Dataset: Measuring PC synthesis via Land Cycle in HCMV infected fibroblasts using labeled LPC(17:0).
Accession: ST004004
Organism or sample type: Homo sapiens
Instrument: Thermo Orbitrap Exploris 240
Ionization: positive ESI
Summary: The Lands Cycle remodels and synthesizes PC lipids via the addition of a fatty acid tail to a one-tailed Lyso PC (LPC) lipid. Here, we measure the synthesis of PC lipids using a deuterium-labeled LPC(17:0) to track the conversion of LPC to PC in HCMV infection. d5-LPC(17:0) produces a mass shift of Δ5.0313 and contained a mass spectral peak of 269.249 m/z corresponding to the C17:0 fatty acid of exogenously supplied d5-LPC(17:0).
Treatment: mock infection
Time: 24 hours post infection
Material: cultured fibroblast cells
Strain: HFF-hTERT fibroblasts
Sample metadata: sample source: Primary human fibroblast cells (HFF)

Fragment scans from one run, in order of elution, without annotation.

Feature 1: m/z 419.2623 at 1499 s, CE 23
350.8926 100
84.0551 80
280.2108 75
81.0964 68
256.9615 61

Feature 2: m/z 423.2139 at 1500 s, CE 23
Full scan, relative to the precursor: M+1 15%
423.2139 100
84.0676 7
386.3074 7
226.2418 6

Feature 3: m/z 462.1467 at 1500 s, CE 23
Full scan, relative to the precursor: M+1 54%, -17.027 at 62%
202.0888 100
282.2041 64
312.0405 60
105.9545 57
79.0546 55
58.9744 55

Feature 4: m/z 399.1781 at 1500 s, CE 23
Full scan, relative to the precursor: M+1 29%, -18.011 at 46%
399.1775 100
79.0840 3
246.9961 2
131.1509 2
134.0483 2
345.3627 2
100.1003 2
109.8961 2

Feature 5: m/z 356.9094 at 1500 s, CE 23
287.0081 100
103.9795 60
172.1341 58

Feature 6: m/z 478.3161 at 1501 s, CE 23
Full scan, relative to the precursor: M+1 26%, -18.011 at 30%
458.9467 100
447.2833 89
461.2582 88
95.1203 82
431.7634 81
292.1089 79
239.7688 77
181.0803 74

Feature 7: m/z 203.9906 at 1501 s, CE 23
203.9904 100
92.0582 14
197.0029 13
165.1209 13
84.9190 12
162.0604 12
53.0410 12
182.1276 11
116.9243 11

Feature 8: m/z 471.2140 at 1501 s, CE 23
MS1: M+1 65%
471.2142 100
448.4053 22
257.1614 19
273.9128 19
178.1152 19
154.8103 18
218.1354 17
99.8689 17
83.9610 17

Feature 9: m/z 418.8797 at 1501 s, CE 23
202.0887 100
208.9399 56
222.2524 55
350.8923 54
72.9163 50
223.1165 49
53.9021 46

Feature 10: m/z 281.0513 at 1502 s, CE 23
281.0510 100
62.0131 39
200.1068 36
273.7837 35
117.1538 33
181.1036 33

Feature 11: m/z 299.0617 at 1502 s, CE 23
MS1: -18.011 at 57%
299.0613 100
281.0521 48
205.9789 38
146.8833 35
103.0682 33
117.1343 33
117.0982 33
65.0686 32
84.0709 32
232.7323 31

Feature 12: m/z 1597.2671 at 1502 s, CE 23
1365.4756 100
348.0104 96
453.0558 93
160.7185 89
456.6665 88
636.4520 87
173.9692 76

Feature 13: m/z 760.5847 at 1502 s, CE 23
299.0618 100
431.0872 51
505.1041 51
301.0588 43
417.0360 38
429.0883 32
300.0631 31
355.0701 27
504.1058 24
281.0516 23
149.0453 22
356.0720 21
415.0369 21
359.0284 20
430.0901 20
239.0956 19
221.0851 19
357.0689 19
432.0876 17
225.0434 16
282.0512 15
361.0270 14
283.0483 14
360.0282 14
416.0362 13
506.1034 11
117.0864 10
223.0815 10
167.0557 10
491.0532 9
399.7538 9
137.0689 8
157.0416 8
96.9384 8
347.8587 8

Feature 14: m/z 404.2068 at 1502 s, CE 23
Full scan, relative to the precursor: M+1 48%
140.6835 100
98.0429 96
366.5635 95
205.0375 90
99.5704 89
53.7988 82

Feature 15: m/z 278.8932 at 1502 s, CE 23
75.0992 100
265.5777 96
53.8036 92
80.7289 88
116.4755 83
103.7107 82
232.3597 80
77.2329 76
50.4453 73

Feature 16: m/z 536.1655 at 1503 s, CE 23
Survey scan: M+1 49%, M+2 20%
299.0624 100
415.0375 29
503.1133 26
281.0508 24
79.8887 17
62.9822 16
214.0468 15
70.0288 15
184.1035 14
344.9094 14

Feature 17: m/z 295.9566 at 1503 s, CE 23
60.0148 100
267.0777 98
161.8156 96
267.1413 93
274.0424 92
98.9235 91

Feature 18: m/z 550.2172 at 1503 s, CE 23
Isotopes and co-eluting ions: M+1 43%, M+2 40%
118.0396 100
122.0110 91
415.4371 87
110.0095 77
191.8250 75
276.8669 74
281.0968 72

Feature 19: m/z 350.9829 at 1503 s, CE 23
90.9766 100
282.9050 49
300.9149 21
220.9352 20
238.1891 16
73.0227 15
203.1314 14
66.9253 13

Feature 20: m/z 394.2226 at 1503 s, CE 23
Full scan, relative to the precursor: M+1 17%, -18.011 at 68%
62.0840 100
361.1680 80
182.9736 71

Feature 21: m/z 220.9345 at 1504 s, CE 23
90.9767 100
161.0956 26
90.9837 25
85.0640 22
80.9949 21

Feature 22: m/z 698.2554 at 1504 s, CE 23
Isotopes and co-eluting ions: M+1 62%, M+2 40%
369.1231 100
295.1035 95
221.0842 74
239.0945 72
346.3619 30
145.9007 28
568.4866 28
439.2152 28
84.8737 28
100.1264 26
526.2761 26
234.2447 25

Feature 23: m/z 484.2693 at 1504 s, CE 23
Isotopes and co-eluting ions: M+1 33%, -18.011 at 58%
484.2761 100
97.4876 48
304.2661 36
166.1546 36
154.4491 31
97.5082 31

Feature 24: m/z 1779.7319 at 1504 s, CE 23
220.1996 100
1061.3936 99
808.2173 91
1773.2362 87
434.7959 81
224.5721 80
187.0773 80
292.8250 79
422.3696 77
541.8638 77
524.3815 76

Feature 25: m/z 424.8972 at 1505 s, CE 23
356.8514 100
153.0393 66
73.8951 64
78.9992 64
187.8258 58
257.3203 55

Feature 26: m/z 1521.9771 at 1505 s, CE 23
1521.9724 100
590.6052 29
1305.4769 29
269.2567 29
236.0516 28
1329.2964 28
1464.4095 27
694.1717 26
1204.7030 25
1178.5269 24
153.4561 22

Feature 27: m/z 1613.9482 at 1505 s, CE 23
1114.6720 100
197.4087 93
196.1752 91
641.2112 84
185.0098 82
632.3561 77

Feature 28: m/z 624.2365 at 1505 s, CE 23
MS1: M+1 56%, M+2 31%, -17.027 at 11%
295.1035 100
369.1207 66
354.4043 59
239.0945 57
430.6710 56
424.9324 56
72.0668 52
71.9947 47
208.9527 46

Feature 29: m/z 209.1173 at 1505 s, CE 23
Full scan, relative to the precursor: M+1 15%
209.1174 100
135.0804 70

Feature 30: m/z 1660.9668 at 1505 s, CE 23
634.2866 100
1344.4932 94
764.0907 89
687.2543 88
524.5911 85
384.7399 81
